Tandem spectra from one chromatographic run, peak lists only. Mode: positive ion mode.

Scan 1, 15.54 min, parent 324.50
VS (60-100%): 279.233, 307.249. S (25-60%): 280.237, 297.244, 312.327. M (5-25%): 59.050, 98.984, 173.153, 277.217, 278.220, 293.208, 295.230, 308.252, 309.154, 313.331, 314.340, 317.127, 322.306.

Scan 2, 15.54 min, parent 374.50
VS (60-100%): 358.295. S (25-60%): 268.264, 293.189, 302.186, 351.196, 353.208, 359.299, 370.297. M (5-25%): 85.028, 119.049, 149.023, 209.128, 275.174, 292.203, 299.223, 354.210, 355.209, 371.314.

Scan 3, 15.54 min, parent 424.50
VS (60-100%): 414.213. S (25-60%): 376.257, 415.217. M (5-25%): 119.047, 267.120, 377.253, 381.280, 387.182, 391.277, 409.160, 409.284, 410.162, 411.294, 416.210, 417.214, 421.191, 421.314. W (0-5%): 418.256.

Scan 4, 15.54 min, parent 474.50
VS (60-100%): 429.302. S (25-60%): 165.090, 184.074, 323.289, 341.018, 429.091, 430.307, 441.329, 445.120, 453.207, 455.280, 465.270, 466.290, 468.316, 469.295. M (5-25%): 177.042, 447.309, 451.313.

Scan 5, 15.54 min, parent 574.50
VS (60-100%): 365.306, 553.254, 564.362, 566.374. S (25-60%): 347.290, 363.323, 381.323, 387.316, 401.322, 554.253, 559.292, 559.350, 565.337, 567.164, 568.161, 569.208, 569.308, 571.300.

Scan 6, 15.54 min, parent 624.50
VS (60-100%): 610.182, 615.311, 616.462. S (25-60%): 355.068, 413.325, 599.435, 601.322, 604.337, 611.181, 611.318, 612.186, 613.330, 616.312, 617.458. M (5-25%): 356.070, 377.303, 603.325, 614.332.

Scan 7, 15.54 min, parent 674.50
VS (60-100%): 459.346. S (25-60%): 165.089, 280.263, 298.275, 337.233, 441.333, 443.351, 460.345, 515.315, 651.368, 652.318, 653.373, 657.335. M (5-25%): 429.091, 476.340, 517.321, 654.154, 670.396.

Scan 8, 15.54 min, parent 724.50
VS (60-100%): 337.238, 409.163, 425.144, 717.351. S (25-60%): 398.241, 701.355, 705.360, 708.353, 708.410, 709.369, 710.432, 711.414, 713.325, 715.341, 716.382, 719.359, 720.423, 722.432.

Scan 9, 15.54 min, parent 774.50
VS (60-100%): 414.215, 758.562, 764.351, 769.295. S (25-60%): 184.072, 729.306, 758.223, 759.569, 765.350. M (5-25%): 409.161, 415.220, 755.369, 757.381, 759.214, 760.579, 761.379, 761.551, 770.300.

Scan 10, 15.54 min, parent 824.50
VS (60-100%): 804.465, 805.398, 806.583, 809.614, 813.472, 814.519, 820.449, 820.519, 822.522. S (25-60%): 761.467, 803.381, 805.472, 808.404, 812.525, 815.252, 817.459, 821.521, 822.407.

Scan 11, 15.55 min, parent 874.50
VS (60-100%): 120.078, 852.425, 853.376, 856.813, 872.563. S (25-60%): 398.235, 416.215, 678.402, 855.463, 857.452, 858.418, 859.264, 859.405, 860.315, 860.474, 869.613, 870.529, 871.392.

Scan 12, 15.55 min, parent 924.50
VS (60-100%): 120.079, 416.214, 702.340, 906.262, 911.418, 919.477, 919.548, 921.502, 921.987. S (25-60%): 545.045, 905.379, 906.509, 912.373, 913.340, 915.464, 917.899, 921.406, 922.995.

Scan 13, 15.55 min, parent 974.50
VS (60-100%): 416.211. S (25-60%): 556.270, 702.335, 941.391, 950.612, 953.510, 959.500, 959.774, 960.477, 961.290, 962.464, 965.526, 967.560, 968.500, 969.273, 969.545, 970.804, 971.509.

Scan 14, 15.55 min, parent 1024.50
VS (60-100%): 416.219, 702.350. S (25-60%): 248.125, 288.156, 703.363, 1001.644, 1004.067, 1004.166, 1004.912, 1005.524, 1007.467, 1011.128, 1013.518, 1016.606, 1019.847, 1020.328, 1022.400, 1022.771.

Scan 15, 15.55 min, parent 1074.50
VS (60-100%): 416.217. S (25-60%): 248.124, 288.156, 398.202, 702.341, 1050.655, 1051.036, 1051.821, 1052.626, 1053.616, 1054.869, 1055.357, 1056.593, 1057.676, 1062.467, 1064.474, 1069.815, 1072.529.

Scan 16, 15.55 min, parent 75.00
VS (60-100%): 59.049. M (5-25%): 53.001, 60.052, 69.045, 71.062. W (0-5%): 50.015, 51.023, 53.037, 58.032, 58.065, 60.079, 61.024, 61.040, 64.002, 65.033, 68.053, 70.064.

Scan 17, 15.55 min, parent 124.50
VS (60-100%): 118.086. S (25-60%): 58.064, 59.048. M (5-25%): 59.070, 60.049, 65.038, 66.036, 72.081, 73.063, 77.040, 91.053, 93.038, 103.055, 107.067, 109.009, 114.090, 121.028, 122.095.

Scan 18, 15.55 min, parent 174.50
VS (60-100%): 149.022, 158.152. S (25-60%): 103.041, 135.043, 152.063, 162.117, 163.038, 170.091. M (5-25%): 84.959, 102.091, 112.894, 117.060, 130.067, 133.064, 152.142, 158.099, 161.101, 163.121.

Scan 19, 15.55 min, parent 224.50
VS (60-100%): 149.024, 205.157, 214.250. S (25-60%): 159.065, 165.054, 220.179. M (5-25%): 73.065, 91.052, 93.069, 145.102, 155.071, 162.052, 193.158, 208.163, 215.253, 217.108, 217.156, 219.177.

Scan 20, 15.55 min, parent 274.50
VS (60-100%): 149.023. S (25-60%): 256.301. M (5-25%): 57.069, 150.025, 205.085, 257.303. W (0-5%): 71.085, 81.067, 95.084, 109.100, 119.049, 121.028, 133.100, 144.174, 147.119, 201.047, 256.230, 266.160.

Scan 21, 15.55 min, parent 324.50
VS (60-100%): 279.230. S (25-60%): 295.228, 307.248, 312.326. M (5-25%): 59.048, 98.983, 112.894, 115.109, 173.151, 267.197, 277.213, 280.235, 297.242, 308.248, 314.342, 317.115, 317.207, 320.280.

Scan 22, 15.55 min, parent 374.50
VS (60-100%): 353.207, 358.294. S (25-60%): 268.263, 302.185, 351.192, 370.296. M (5-25%): 85.027, 105.069, 149.022, 209.129, 292.201, 293.184, 299.218, 352.195, 354.214, 355.208, 359.299, 371.309.

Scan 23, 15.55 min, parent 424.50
VS (60-100%): 414.214. S (25-60%): 376.258, 415.215. M (5-25%): 257.071, 267.124, 377.263, 409.159, 409.278, 410.165, 411.282, 416.206, 417.216, 419.218, 421.314. W (0-5%): 119.047, 185.118, 387.182, 412.302.

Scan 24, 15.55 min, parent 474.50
VS (60-100%): 184.072, 429.297, 467.130, 468.300, 469.283. S (25-60%): 141.017, 323.289, 341.014, 429.085, 430.299, 445.117, 451.294, 453.170, 463.246, 465.266, 467.274, 469.163, 471.241.

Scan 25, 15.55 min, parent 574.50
VS (60-100%): 551.292, 553.258, 564.355, 566.377. S (25-60%): 347.293, 365.303, 401.321, 555.262, 559.268, 561.317, 563.337, 565.358, 567.276, 567.372, 569.173, 569.286, 571.315, 572.323.

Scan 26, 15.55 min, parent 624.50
VS (60-100%): 610.179, 616.464. S (25-60%): 355.070, 599.434, 601.330, 604.337, 611.188, 612.173, 613.319, 615.315, 616.316, 617.459. M (5-25%): 377.302, 413.329, 605.332, 607.367, 614.329, 621.420.

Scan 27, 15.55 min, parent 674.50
VS (60-100%): 441.339, 459.350, 652.351. S (25-60%): 165.091, 280.263, 298.277, 429.087, 460.355, 516.319, 517.331, 635.382, 651.285, 651.371, 653.310, 657.346, 659.360, 664.356, 670.414.

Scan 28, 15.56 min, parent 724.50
VS (60-100%): 337.232, 409.161, 701.352, 702.370, 705.363, 708.412, 710.445, 713.342, 714.340, 717.356, 719.372. S (25-60%): 425.140, 703.412, 710.365, 715.344, 716.341, 718.412, 721.404.

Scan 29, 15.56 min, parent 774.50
VS (60-100%): 414.215, 758.563, 769.306. S (25-60%): 184.074, 409.167, 729.311, 758.229, 759.572, 764.351, 765.362, 770.316, 771.332. M (5-25%): 376.258, 398.244, 415.222, 416.213, 757.374, 759.228.

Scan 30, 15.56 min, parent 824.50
VS (60-100%): 806.561, 820.526, 821.434. S (25-60%): 425.135, 802.435, 804.475, 807.248, 808.597, 811.379, 811.590, 814.522, 816.526, 818.232, 819.420, 820.442, 821.497, 822.449, 822.543.

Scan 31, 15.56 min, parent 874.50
VS (60-100%): 763.408, 853.405, 855.422, 857.286, 863.421, 865.378. S (25-60%): 398.224, 648.513, 736.365, 832.490, 851.349, 853.115, 857.508, 858.457, 862.512, 863.990, 867.438, 871.429.

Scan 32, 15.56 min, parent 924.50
VS (60-100%): 416.209, 553.253, 702.340, 910.925, 911.176, 913.291, 914.471, 919.782. S (25-60%): 694.371, 696.376, 896.461, 910.550, 911.934, 913.538, 920.503, 922.134, 922.509, 922.656.

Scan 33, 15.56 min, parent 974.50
VS (60-100%): 416.216, 702.348, 955.556, 967.516, 971.482, 972.112. S (25-60%): 120.083, 884.254, 948.567, 951.880, 952.765, 955.347, 962.504, 963.492, 966.129, 966.514, 971.346, 972.516.

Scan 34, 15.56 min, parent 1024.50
VS (60-100%): 416.210. S (25-60%): 417.211, 702.344, 703.334, 816.437, 1002.256, 1005.549, 1008.849, 1009.532, 1011.443, 1012.634, 1016.472, 1017.987, 1018.318, 1018.514, 1021.418, 1021.940, 1022.414.

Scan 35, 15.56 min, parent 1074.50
VS (60-100%): 416.215. S (25-60%): 702.332, 703.341, 817.404, 944.481, 1033.958, 1053.568, 1062.506, 1063.989, 1068.609, 1068.917. M (5-25%): 417.216, 1051.611, 1053.034, 1058.947, 1060.475, 1068.050.

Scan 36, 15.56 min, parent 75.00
VS (60-100%): 59.049. M (5-25%): 53.002, 60.042, 60.082, 61.037, 69.045, 70.065. W (0-5%): 50.013, 53.036, 55.056, 57.061, 65.036, 67.045, 72.047, 72.082.

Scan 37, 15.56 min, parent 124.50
VS (60-100%): 58.064, 118.083. S (25-60%): 59.047, 59.070. M (5-25%): 55.054, 65.038, 69.068, 70.063, 73.063, 77.036, 91.053, 93.055, 109.070, 114.094, 115.053, 119.087, 121.024, 122.094.

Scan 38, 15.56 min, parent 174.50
VS (60-100%): 158.152. S (25-60%): 135.044, 149.023, 170.096. M (5-25%): 73.064, 92.050, 105.068, 112.894, 117.062, 133.067, 156.088, 157.099, 158.099, 159.154, 162.118, 163.038, 165.089, 171.109.

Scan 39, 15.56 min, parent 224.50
VS (60-100%): 149.023, 205.161, 214.253. S (25-60%): 159.067, 165.055, 219.174, 220.186, 222.116. M (5-25%): 77.038, 91.055, 93.070, 95.084, 129.069, 149.059, 175.150, 203.144, 204.151, 207.167.

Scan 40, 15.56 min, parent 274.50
VS (60-100%): 149.023, 256.301. M (5-25%): 57.070, 121.028, 150.026, 205.088, 257.303. W (0-5%): 67.054, 71.085, 81.070, 95.085, 119.048, 121.101, 144.175, 147.116, 201.047, 255.191, 261.222.

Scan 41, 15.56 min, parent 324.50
VS (60-100%): 279.231. S (25-60%): 59.048, 307.247, 312.323. M (5-25%): 81.070, 95.084, 98.982, 112.896, 115.109, 173.152, 175.132, 277.216, 280.233, 293.206, 295.224, 297.239, 308.252, 314.340.

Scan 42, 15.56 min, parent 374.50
VS (60-100%): 353.211, 358.296. S (25-60%): 149.023, 268.264, 293.191, 302.186, 351.192, 354.213, 359.299, 370.298. M (5-25%): 85.028, 105.070, 209.128, 275.176, 292.199, 299.225, 355.217, 371.311.

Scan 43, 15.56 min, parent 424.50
VS (60-100%): 414.215. S (25-60%): 376.260. M (5-25%): 257.073, 267.122, 377.262, 387.182, 409.161, 409.284, 410.172, 410.286, 411.290, 412.295, 415.217, 416.216, 417.209, 421.316. W (0-5%): 407.222, 407.302.

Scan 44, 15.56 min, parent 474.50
VS (60-100%): 429.298. S (25-60%): 177.040, 184.073, 299.140, 341.020, 429.095, 430.307, 441.315, 445.127, 455.260, 465.280, 467.138, 468.322, 469.301, 471.285. M (5-25%): 221.086, 446.124, 459.326.

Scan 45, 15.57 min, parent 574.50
VS (60-100%): 553.266, 564.357, 566.382. S (25-60%): 365.308, 401.333, 551.294, 554.266, 555.267, 557.269, 559.313, 560.332, 561.311, 565.311, 567.170, 567.274, 567.383, 569.286, 572.284.

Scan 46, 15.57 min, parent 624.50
VS (60-100%): 610.185, 613.329, 615.312, 616.463. S (25-60%): 355.069, 601.325, 604.341, 611.180, 612.188, 614.331, 617.457. M (5-25%): 377.305, 413.324, 599.422, 602.329, 603.322, 611.340, 616.328.

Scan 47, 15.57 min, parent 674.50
VS (60-100%): 459.349, 657.343. S (25-60%): 165.090, 280.263, 298.277, 337.234, 429.090, 441.338, 460.350, 515.311, 517.326, 635.401, 651.293, 651.369, 652.331, 653.269, 659.345, 665.278.

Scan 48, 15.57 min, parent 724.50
VS (60-100%): 337.233, 409.163, 708.420, 710.420, 713.346, 719.371, 720.413. S (25-60%): 303.300, 398.244, 703.406, 707.362, 710.263, 712.428, 714.393, 715.332, 717.348, 718.372, 722.415.

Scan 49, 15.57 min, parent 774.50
VS (60-100%): 414.215, 758.563, 764.344, 769.299. S (25-60%): 184.073, 729.303, 730.308, 759.227, 759.582, 760.576, 765.356. M (5-25%): 415.220, 751.285, 752.245, 760.437, 770.305, 770.519, 771.321.

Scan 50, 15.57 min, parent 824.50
VS (60-100%): 804.460, 820.454, 820.528, 822.443. S (25-60%): 355.067, 425.138, 803.424, 806.572, 808.579, 811.451, 813.286, 814.515, 817.458, 818.398, 819.428, 821.457, 821.510. M (5-25%): 414.220.

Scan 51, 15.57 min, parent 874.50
VS (60-100%): 120.079, 851.403, 856.970, 860.500, 867.401, 868.449, 870.502, 871.480. S (25-60%): 416.217, 553.274, 569.206, 590.539, 856.583, 857.309, 859.588, 861.378, 863.489, 869.149.

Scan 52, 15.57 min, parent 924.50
VS (60-100%): 416.218, 879.408, 904.562, 905.532, 921.462. S (25-60%): 120.084, 694.376, 786.462, 874.300, 902.591, 907.244, 907.982, 911.949, 912.810, 913.411, 913.550, 915.652, 917.580.

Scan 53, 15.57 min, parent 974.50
VS (60-100%): 416.214, 952.494, 954.659, 963.518, 966.513, 968.589. S (25-60%): 417.209, 702.331, 957.542, 958.144, 960.173, 964.483, 965.010, 968.188, 969.836, 971.878, 972.576, 972.921.

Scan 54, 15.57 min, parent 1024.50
VS (60-100%): 416.213. S (25-60%): 248.125, 702.343, 1005.821, 1006.616, 1008.044, 1008.407, 1008.606, 1010.399, 1011.541, 1011.938, 1012.923, 1015.520, 1016.959, 1017.450, 1017.530, 1021.427, 1021.525.

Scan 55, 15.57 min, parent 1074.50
VS (60-100%): 416.219, 702.344, 1050.376, 1066.177, 1068.049. S (25-60%): 417.217, 731.348, 1051.569, 1052.182, 1053.480, 1055.609, 1064.886, 1065.460, 1067.402, 1069.401, 1070.837, 1072.294.

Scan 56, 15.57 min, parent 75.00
VS (60-100%): 59.048. M (5-25%): 51.021, 53.002, 60.050, 60.080, 61.026, 69.043, 70.063, 72.042. W (0-5%): 50.014, 53.037, 56.049, 57.034, 58.029, 65.038, 67.989, 72.084.

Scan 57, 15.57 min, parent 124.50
VS (60-100%): 58.066, 118.086. S (25-60%): 59.049, 59.072, 65.039. M (5-25%): 55.054, 57.036, 72.082, 73.065, 77.039, 91.055, 93.061, 106.066, 109.006, 114.091, 115.060, 121.028, 122.095.

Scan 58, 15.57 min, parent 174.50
VS (60-100%): 149.023, 158.155. S (25-60%): 105.069, 112.895, 133.067, 135.047, 135.103, 152.145, 159.076, 162.115, 163.125. M (5-25%): 84.961, 89.061, 93.068, 130.071, 131.084, 160.098, 170.094.

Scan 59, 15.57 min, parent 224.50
VS (60-100%): 149.024, 205.159, 214.252. S (25-60%): 93.069, 159.066, 165.055, 220.184. M (5-25%): 73.062, 77.038, 91.054, 107.086, 121.065, 129.068, 145.101, 177.129, 207.164, 211.117, 222.114.

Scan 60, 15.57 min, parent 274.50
VS (60-100%): 149.023. S (25-60%): 256.302. M (5-25%): 57.069, 150.028, 201.048, 205.087, 257.304. W (0-5%): 71.085, 81.068, 95.084, 99.079, 119.048, 121.028, 144.175, 147.117, 251.194, 256.225, 261.226.

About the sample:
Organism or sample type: Homo sapiens
Instrument: TripleTOF 5600+
Study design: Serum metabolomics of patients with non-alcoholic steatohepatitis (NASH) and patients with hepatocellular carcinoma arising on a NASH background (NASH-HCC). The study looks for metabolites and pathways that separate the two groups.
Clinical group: NASH without carcinoma
Method: SWATH positive mode
Material: serum
Dataset: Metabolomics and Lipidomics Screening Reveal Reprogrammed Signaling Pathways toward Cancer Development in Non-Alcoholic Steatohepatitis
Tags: NASH, HCC, Cancer, Metabolomics
